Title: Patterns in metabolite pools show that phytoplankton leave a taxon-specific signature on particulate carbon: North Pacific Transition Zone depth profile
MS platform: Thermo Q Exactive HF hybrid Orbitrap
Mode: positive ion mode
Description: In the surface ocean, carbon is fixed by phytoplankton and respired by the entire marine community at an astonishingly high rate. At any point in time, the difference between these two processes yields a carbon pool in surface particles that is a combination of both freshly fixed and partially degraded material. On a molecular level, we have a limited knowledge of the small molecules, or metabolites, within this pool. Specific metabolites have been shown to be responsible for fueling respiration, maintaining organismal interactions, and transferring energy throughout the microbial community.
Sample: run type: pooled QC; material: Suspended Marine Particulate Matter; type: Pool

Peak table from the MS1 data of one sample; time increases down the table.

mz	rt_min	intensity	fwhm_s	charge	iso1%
122.060	14.86	4.5e4	246	-	-
155.107	14.86	3.7e4	265	-	-
135.102	14.88	1.0e5	648	-	-
220.024	14.88	4.5e4	52	-	-
235.950	14.88	4.4e4	42	-	-
161.096	14.88	3.1e4	202	-	-
76.040	14.89	6.5e4	17	-	-
599.956	14.89	3.4e4	14	-	-
95.049	14.91	4.0e4	10	-	-
180.102	14.92	3.9e4	39	-	-
137.983	14.94	2.1e5	52	-	-
203.998	14.94	1.7e5	68	-	-
145.979	14.94	1.2e5	259	-	-
236.985	14.94	5.2e4	25	-	-
149.931	14.94	3.9e4	65	-	-
115.060	14.94	3.8e4	6	-	-
239.128	14.94	3.7e4	100	-	-
446.865	14.94	3.4e4	31	-	-
103.956	14.96	2.3e5	156	-	-
97.992	14.96	1.7e5	6	-	-
442.869	14.96	1.1e5	63	-	-
161.971	14.96	8.0e4	60	-	-
73.077	14.96	4.1e4	28	-	-
166.086	14.96	3.8e4	177	-	-
120.982	14.97	3.2e4	43	-	-
96.045	15.00	9.6e4	650	-	-
95.049	15.02	3.5e4	10	-	-
163.133	15.03	1.0e5	580	-	-
179.010	15.03	5.1e4	41	-	-
84.064	15.08	3.1e5	208	-	-
115.059	15.09	3.7e4	9	-	-
246.028	15.11	6.9e4	62	-	-
147.984	15.14	2.6e5	548	-	-
187.999	15.14	3.5e4	75	-	-
180.159	15.16	3.8e4	190	-	-
188.958	15.17	2.5e5	79	-	-
190.957	15.17	2.1e5	79	-	-
95.049	15.19	3.2e4	8	-	-
105.954	15.20	1.2e5	513	-	-
264.014	15.23	4.7e4	46	-	-
